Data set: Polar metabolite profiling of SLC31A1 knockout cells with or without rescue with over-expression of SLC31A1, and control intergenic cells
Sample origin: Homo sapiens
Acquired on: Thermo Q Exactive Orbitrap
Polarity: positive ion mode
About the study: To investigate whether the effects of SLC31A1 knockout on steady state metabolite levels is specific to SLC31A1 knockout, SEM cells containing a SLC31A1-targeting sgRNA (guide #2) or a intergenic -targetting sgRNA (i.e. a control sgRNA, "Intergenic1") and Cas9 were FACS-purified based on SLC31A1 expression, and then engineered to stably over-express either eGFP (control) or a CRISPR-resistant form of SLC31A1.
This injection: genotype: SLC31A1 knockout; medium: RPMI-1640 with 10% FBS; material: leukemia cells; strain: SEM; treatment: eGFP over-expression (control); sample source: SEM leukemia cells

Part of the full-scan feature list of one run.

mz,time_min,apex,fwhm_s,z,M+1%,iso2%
632.848,17.89,2.2e6,21,-,-,-
526.883,17.89,2.1e6,22,-,-,-
906.777,17.89,1.8e6,16,-,-,-
822.794,17.89,1.8e6,19,1,17,-
738.812,17.89,1.7e6,19,1,8,12
954.686,17.89,1.7e6,17,1,15,-
526.832,17.89,1.6e6,19,-,-,-
870.704,17.89,1.2e6,19,-,-,-
932.704,17.89,1.2e6,17,-,-,-
248.931,17.89,1.2e6,22,-,-,-
866.727,17.89,1.0e6,21,-,-,-
800.812,17.89,1.0e6,21,-,-,-
884.794,17.89,8.9e5,19,-,-,-
822.744,17.89,8.2e5,17,-,-,-
866.761,17.89,7.8e5,13,-,-,-
976.667,17.89,7.7e5,17,-,-,-
950.740,17.89,7.3e5,19,-,-,-
837.727,17.89,6.8e5,11,-,-,-
687.802,17.89,6.6e5,11,-,-,-
968.777,17.89,6.5e5,13,-,-,-
694.848,17.89,6.2e5,16,-,-,-
762.765,17.89,6.1e5,10,-,-,-
813.776,17.89,6.0e5,16,-,-,-
990.758,17.89,5.9e5,14,-,-,-
317.916,17.89,5.4e5,19,-,-,-
888.743,17.89,5.2e5,14,-,-,-
645.811,17.89,5.0e5,17,-,-,-
855.766,17.89,4.8e5,16,-,-,-
104.008,17.89,4.7e5,21,-,-,-
780.803,17.89,4.7e5,14,-,-,-
877.749,17.89,4.6e5,14,-,-,-
209.972,17.89,4.2e5,14,-,-,-
791.793,17.89,4.2e5,17,-,-,-
696.820,17.89,4.2e5,17,-,-,-
292.920,17.89,4.1e5,16,-,-,-
623.829,17.89,3.7e5,19,-,-,-
603.820,17.89,3.6e5,16,-,-,-
357.908,17.89,3.4e5,19,-,-,-
616.815,17.89,3.3e5,16,-,-,-
140.068,17.89,3.1e5,24,-,-,-
319.895,17.89,2.6e5,29,-,-,-
70.753,17.89,2.4e5,21,-,-,-
70.754,17.89,2.3e5,21,-,-,-
75.200,17.89,1.7e5,14,-,-,-
548.865,17.92,2.5e6,22,-,-,-
128.960,17.92,1.7e6,21,-,-,-
910.723,17.92,9.5e5,17,-,-,-
234.930,17.92,9.3e5,22,-,-,-
128.940,17.92,6.8e5,16,-,-,-
711.757,17.92,5.9e5,13,-,-,-
128.969,17.92,5.8e5,13,-,-,-
709.784,17.92,5.7e5,14,-,-,-
875.776,17.92,5.7e5,14,-,-,-
751.776,17.92,5.4e5,13,-,-,-
583.810,17.92,5.0e5,16,-,-,-
234.934,17.92,4.8e5,19,-,-,-
864.785,17.92,4.6e5,11,-,-,-
358.918,17.92,4.4e5,25,-,-,-
707.811,17.92,4.4e5,14,-,-,-
106.971,17.92,3.9e5,30,-,-,-
561.829,17.92,3.9e5,19,-,-,-
731.756,17.92,3.8e5,16,-,-,-
784.740,17.92,3.6e5,16,-,-,-
73.196,17.92,3.4e5,16,-,-,-
811.803,17.92,3.3e5,16,-,-,-
689.775,17.92,3.2e5,16,-,-,-
252.025,17.92,2.8e5,27,-,-,-
186.956,17.92,2.7e5,22,-,-,-
939.749,17.92,2.6e5,16,-,-,-
342.897,17.92,2.5e5,24,-,-,-
899.730,17.92,2.4e5,11,-,-,-
234.822,17.92,2.3e5,24,-,-,-
84.969,17.92,1.9e5,16,-,-,-
760.794,17.94,1.7e6,19,-,-,-
928.758,17.94,1.3e6,17,-,-,-
128.993,17.94,1.0e6,21,-,-,-
605.792,17.94,9.2e5,14,-,-,-
105.042,17.94,9.2e5,24,-,-,-
274.926,17.94,7.6e5,19,-,-,-
234.927,17.94,7.5e5,25,-,-,-
128.944,17.94,6.8e5,8,-,-,-
610.865,17.94,6.3e5,21,-,-,-
302.905,17.94,6.1e5,19,-,-,-
128.965,17.94,5.1e5,19,-,-,-
749.802,17.94,4.8e5,19,-,-,-
665.820,17.94,4.0e5,13,-,-,-
510.851,17.94,3.8e5,21,-,-,-
504.850,17.94,3.5e5,17,-,-,-
612.839,17.94,3.4e5,14,-,-,-
239.089,17.94,3.2e5,27,-,-,-
908.748,17.94,2.9e5,14,-,-,-
466.842,17.94,2.8e5,13,-,-,-
352.900,17.94,2.6e5,24,-,-,-
73.195,17.94,2.4e5,21,-,-,-
274.789,17.94,2.2e5,22,-,-,-
418.871,17.94,1.9e5,30,-,-,-
212.936,17.97,2.5e6,24,-,-,-
716.830,17.97,2.1e6,17,-,-,-
844.776,17.97,1.3e6,17,-,-,-
170.950,17.97,6.9e5,24,-,-,-
625.787,17.97,6.7e5,16,-,-,-
886.767,17.97,5.3e5,21,-,-,-
615.814,17.97,5.0e5,21,-,-,-
844.724,17.97,4.8e5,19,-,-,-
292.876,17.97,4.5e5,22,-,-,-
426.868,17.97,4.1e5,24,-,-,-
286.928,17.97,3.7e5,30,-,-,-
889.747,17.97,3.5e5,19,-,-,-
168.954,17.97,3.2e5,22,-,-,-
242.284,17.97,2.2e5,10,-,-,-
253.923,17.97,2.1e5,29,-,-,-
907.780,17.97,2.0e5,17,-,-,-
438.833,17.97,2.0e5,19,-,-,-
514.834,17.97,2.0e5,8,-,-,-
633.851,17.97,2.0e5,11,-,-,-
77.643,17.97,1.9e5,6,-,-,-
77.642,17.97,1.8e5,14,-,-,-
236.922,17.99,2.0e6,24,-,-,-
175.119,17.99,1.6e6,6,-,-,-
84.911,17.99,7.6e5,14,-,-,-
440.943,17.99,6.3e5,10,-,-,-
140.959,17.99,3.9e5,22,-,-,-
888.710,17.99,3.9e5,14,-,-,-
128.971,17.99,3.8e5,19,-,-,-
236.933,17.99,3.7e5,17,-,-,-
462.925,17.99,2.4e5,8,-,-,-
235.081,17.99,2.2e5,8,-,-,-
356.913,17.99,1.8e5,13,-,-,-
404.887,18.02,4.1e5,17,-,-,-
86.909,18.02,2.8e5,16,-,-,-
484.895,18.02,2.8e5,14,-,-,-
84.964,18.02,1.9e5,27,-,-,-
359.887,18.02,1.8e5,14,-,-,-
128.931,18.02,1.8e5,24,-,-,-
484.843,18.05,2.1e5,13,-,-,-
78.956,18.07,2.1e6,6,-,-,-
146.925,18.07,2.0e6,5,-,-,-
128.916,18.07,6.4e5,21,-,-,-
692.785,18.10,4.1e5,11,-,-,-
228.006,18.10,4.0e5,10,-,-,-
714.768,18.10,3.5e5,10,-,-,-
144.921,18.10,3.1e5,5,-,-,-
758.731,18.10,2.7e5,6,-,-,-
842.713,18.10,2.2e5,6,-,-,-
568.785,18.13,2.5e6,8,1,8,7
436.841,18.13,1.8e6,10,-,-,-
74.096,18.13,1.8e6,10,-,-,-
440.839,18.13,1.4e6,10,-,-,-
608.777,18.13,1.1e6,10,-,-,-
674.749,18.13,9.3e5,10,-,-,-
546.803,18.13,8.9e5,11,-,-,-
524.821,18.13,8.7e5,10,-,-,-
502.839,18.13,7.9e5,10,-,-,-
652.767,18.13,7.3e5,8,-,-,-
630.785,18.13,7.2e5,8,-,-,-
608.803,18.13,5.9e5,10,-,-,-
586.821,18.13,5.5e5,10,-,-,-
736.750,18.13,5.2e5,10,-,-,-
374.866,18.13,4.4e5,11,-,-,-
144.920,18.13,4.0e5,10,-,-,-
780.713,18.13,4.0e5,10,-,-,-
564.839,18.13,3.9e5,8,-,-,-
542.857,18.13,3.8e5,8,-,-,-
714.740,18.13,3.8e5,11,-,-,-
370.869,18.13,3.6e5,8,-,-,-
820.732,18.13,3.6e5,6,-,-,-
648.822,18.13,3.2e5,8,-,-,-
798.750,18.13,3.0e5,6,-,-,-
670.804,18.13,3.0e5,10,-,-,-
334.874,18.15,2.5e6,10,-,-,-
418.857,18.15,1.6e6,11,-,-,-
518.787,18.15,1.3e6,8,-,-,-
268.902,18.15,1.2e6,11,-,-,-
584.759,18.15,1.2e6,6,-,-,-
480.857,18.15,7.3e5,8,-,-,-
624.751,18.15,6.7e5,6,-,-,-
452.815,18.15,6.2e5,8,-,-,-
690.723,18.15,5.1e5,6,-,-,-
228.910,18.15,4.8e5,13,-,-,-
562.777,18.15,4.5e5,8,-,-,-
668.741,18.15,4.4e5,6,-,-,-
396.874,18.15,3.6e5,10,-,-,-
646.759,18.15,3.3e5,8,-,-,-
624.777,18.15,3.3e5,8,-,-,-
730.714,18.15,2.6e5,6,-,-,-
796.688,18.15,2.4e5,8,-,-,-
226.910,18.15,2.4e5,10,-,-,-
520.785,18.15,2.3e5,6,-,-,-
686.777,18.15,2.0e5,6,-,-,-
144.974,18.15,1.9e5,14,-,-,-
336.872,18.15,1.7e5,10,-,-,-
478.794,18.18,1.9e6,8,-,-,-
346.851,18.18,7.9e5,10,-,-,-
456.812,18.18,7.4e5,10,-,-,-
312.892,18.18,6.9e5,13,-,-,-
600.732,18.18,6.7e5,8,-,-,-
540.795,18.18,3.9e5,8,-,-,-
708.759,18.18,3.6e5,6,-,-,-
578.751,18.18,3.4e5,6,-,-,-
518.813,18.18,3.0e5,8,-,-,-
480.792,18.18,2.9e5,11,-,-,-
580.813,18.18,2.8e5,8,-,-,-
706.696,18.18,2.8e5,6,-,-,-
662.733,18.18,2.6e5,6,-,-,-
352.846,18.18,2.5e5,11,-,-,-
558.831,18.18,2.4e5,14,-,-,-
640.725,18.18,2.1e5,8,-,-,-
602.795,18.18,2.1e5,8,-,-,-
640.751,18.18,1.9e5,6,-,-,-
350.848,18.21,1.6e6,10,-,-,-
494.768,18.21,1.2e6,10,-,-,-
434.830,18.21,9.7e5,8,-,-,-
534.761,18.21,8.3e5,8,-,-,-
144.922,18.21,6.8e5,11,-,-,-
472.786,18.21,5.3e5,8,-,-,-
328.866,18.21,4.8e5,11,-,-,-
496.831,18.21,4.7e5,10,-,-,-
414.820,18.21,3.8e5,8,-,-,-
496.766,18.21,3.1e5,8,-,-,-
556.769,18.21,2.6e5,6,-,-,-
144.935,18.21,2.4e5,11,-,-,-
596.787,18.21,2.3e5,6,-,-,-
678.707,18.21,2.2e5,6,-,-,-
702.752,18.21,1.9e5,8,-,-,-
468.790,18.21,1.9e5,6,-,-,-
428.796,18.23,2.2e6,10,-,-,-
366.822,18.23,1.2e6,10,-,-,-
510.743,18.23,1.1e6,8,-,-,-
240.886,18.23,1.1e6,13,-,-,-
450.804,18.23,8.8e5,10,-,-,-
80.954,18.23,8.0e5,19,-,-,-
430.794,18.23,5.5e5,8,-,-,-
512.805,18.23,5.3e5,10,-,-,-
284.876,18.23,5.0e5,10,-,-,-
550.735,18.23,4.7e5,10,-,-,-
244.884,18.23,3.7e5,14,-,-,-
574.805,18.23,3.6e5,8,-,-,-
428.821,18.23,3.3e5,10,-,-,-
616.707,18.23,3.3e5,8,-,-,-
534.785,18.23,3.2e5,10,-,-,-
594.725,18.23,2.9e5,6,-,-,-
362.824,18.23,2.9e5,10,-,-,-
612.761,18.23,2.8e5,6,-,-,-
512.741,18.23,2.8e5,8,-,-,-
656.725,18.23,2.5e5,6,-,-,-
572.743,18.23,2.4e5,8,-,-,-
79.990,18.23,2.4e5,24,-,-,-
718.726,18.23,2.0e5,6,-,-,-
242.884,18.23,2.0e5,10,-,-,-
156.945,18.23,1.8e5,28,-,-,-
421.174,18.23,1.7e5,44,-,-,-
404.778,18.26,2.2e6,10,-,-,-
444.771,18.26,1.3e6,10,-,-,-
526.716,18.26,8.3e5,10,-,-,-
466.779,18.26,6.7e5,10,-,-,-
488.760,18.26,5.6e5,10,-,-,-
344.840,18.26,4.6e5,13,-,-,-
160.894,18.26,4.1e5,8,-,-,-
446.769,18.26,3.9e5,10,-,-,-
256.860,18.26,3.6e5,11,-,-,-
164.898,18.26,3.5e5,18,-,-,-
550.760,18.26,3.4e5,8,-,-,-
590.779,18.26,3.2e5,10,-,-,-
566.709,18.26,3.1e5,10,-,-,-
368.820,18.26,2.9e5,10,-,-,-
588.716,18.26,2.5e5,10,-,-,-
632.680,18.26,2.4e5,10,-,-,-
610.698,18.26,2.3e5,6,-,-,-
468.776,18.26,2.2e5,10,-,-,-
160.892,18.26,2.0e5,8,-,-,-
694.681,18.26,1.9e5,6,-,-,-
628.735,18.26,1.8e5,15,-,-,-
530.777,18.26,1.7e5,8,-,-,-
490.758,18.26,1.7e5,8,-,-,-
460.745,18.29,8.3e5,10,-,-,-
406.776,18.29,6.3e5,10,-,-,-
542.691,18.29,5.7e5,11,-,-,-
504.735,18.29,4.8e5,10,-,-,-
528.779,18.29,4.4e5,10,-,-,-
444.795,18.29,4.2e5,11,-,-,-
384.794,18.29,3.8e5,15,-,-,-
462.743,18.29,3.2e5,11,-,-,-
566.734,18.29,3.1e5,8,-,-,-
528.715,18.29,2.9e5,10,-,-,-
582.682,18.29,2.2e5,8,-,-,-
648.655,18.29,2.0e5,8,-,-,-
544.689,18.29,1.9e5,15,-,-,-
382.796,18.31,1.4e6,13,-,-,-
420.752,18.31,1.4e6,13,-,-,-
260.858,18.31,8.7e5,16,-,-,-
482.752,18.31,5.6e5,13,-,-,-
160.895,18.31,4.8e5,13,-,-,-
422.750,18.31,4.6e5,15,-,-,-
520.709,18.31,3.7e5,15,-,-,-
160.907,18.31,3.7e5,11,-,-,-
544.753,18.31,3.4e5,16,-,-,-
558.664,18.31,3.3e5,13,-,-,-
606.753,18.31,2.8e5,13,-,-,-
178.880,18.31,2.6e5,18,-,-,-
302.809,18.31,2.6e5,15,-,-,-
478.716,18.31,2.2e5,13,-,-,-
560.662,18.31,2.0e5,13,-,-,-
626.673,18.31,2.0e5,8,-,-,-
362.812,18.31,2.0e5,11,-,-,-
582.708,18.31,1.9e5,16,-,-,-
160.910,18.31,1.8e5,15,-,-,-
644.709,18.31,1.8e5,13,-,-,-
484.750,18.31,1.8e5,15,-,-,-
356.778,18.34,6.8e5,15,-,-,-
176.882,18.34,2.3e5,13,-,-,-
378.786,18.34,2.2e5,15,-,-,-
354.780,18.37,2.0e6,16,-,-,-
360.814,18.37,5.6e5,15,-,-,-
460.770,18.37,4.2e5,13,-,-,-
476.719,18.37,4.1e5,15,-,-,-
138.919,18.37,4.0e5,18,-,-,-
400.768,18.37,3.5e5,15,-,-,-
438.724,18.37,2.9e5,13,-,-,-
536.682,18.37,2.2e5,13,-,-,-
492.693,18.37,2.1e5,13,-,-,-
262.856,18.37,2.1e5,18,-,-,-
462.768,18.37,2.1e5,10,-,-,-
232.842,18.40,1.8e6,15,-,-,-
316.785,18.40,1.1e6,13,-,-,-
276.832,18.40,9.2e5,15,-,-,-
398.770,18.40,8.7e5,13,-,-,-
436.726,18.40,8.2e5,13,-,-,-
180.871,18.40,7.7e5,18,-,-,-
370.754,18.40,6.8e5,13,-,-,-
376.788,18.40,6.0e5,13,-,-,-
234.840,18.40,5.3e5,13,-,-,-
414.744,18.40,4.7e5,13,-,-,-
498.726,18.40,3.8e5,13,-,-,-
560.727,18.40,3.7e5,13,-,-,-
277.095,18.40,3.4e5,34,-,-,-
278.830,18.40,3.2e5,13,-,-,-
372.752,18.40,3.0e5,15,-,-,-
452.700,18.40,2.3e5,13,-,-,-
476.744,18.40,2.3e5,11,-,-,-
622.727,18.40,2.1e5,16,-,-,-
416.742,18.40,1.9e5,10,-,-,-
576.701,18.40,1.8e5,11,-,-,-
112.112,18.42,9.3e5,61,-,-,-
243.981,18.42,6.8e5,29,-,-,-
338.832,18.42,1.7e5,13,-,-,-
184.073,18.45,1.1e6,7,-,-,-
175.119,18.45,3.8e5,7,-,-,-
456.918,18.45,2.0e5,24,-,-,-
210.089,18.48,5.8e5,39,-,-,-
198.923,18.48,2.9e5,31,-,-,-
172.919,18.48,1.8e5,23,-,-,-
266.152,18.50,2.8e5,47,-,-,-
232.040,18.53,1.9e5,37,-,-,-
306.858,18.75,4.7e5,21,-,-,-
388.804,18.75,2.3e5,18,-,-,-
428.797,18.75,1.9e5,16,-,-,-
372.830,18.80,2.2e5,18,-,-,-
412.823,18.80,1.7e5,21,-,-,-
250.892,18.83,4.3e5,38,-,-,-
290.884,18.97,3.8e5,35,-,-,-
128.953,19.08,2.1e6,25,-,-,-
343.145,19.35,3.7e5,35,2,27,-
274.910,19.38,5.2e5,31,-,-,-
340.882,19.38,2.5e5,13,-,-,-
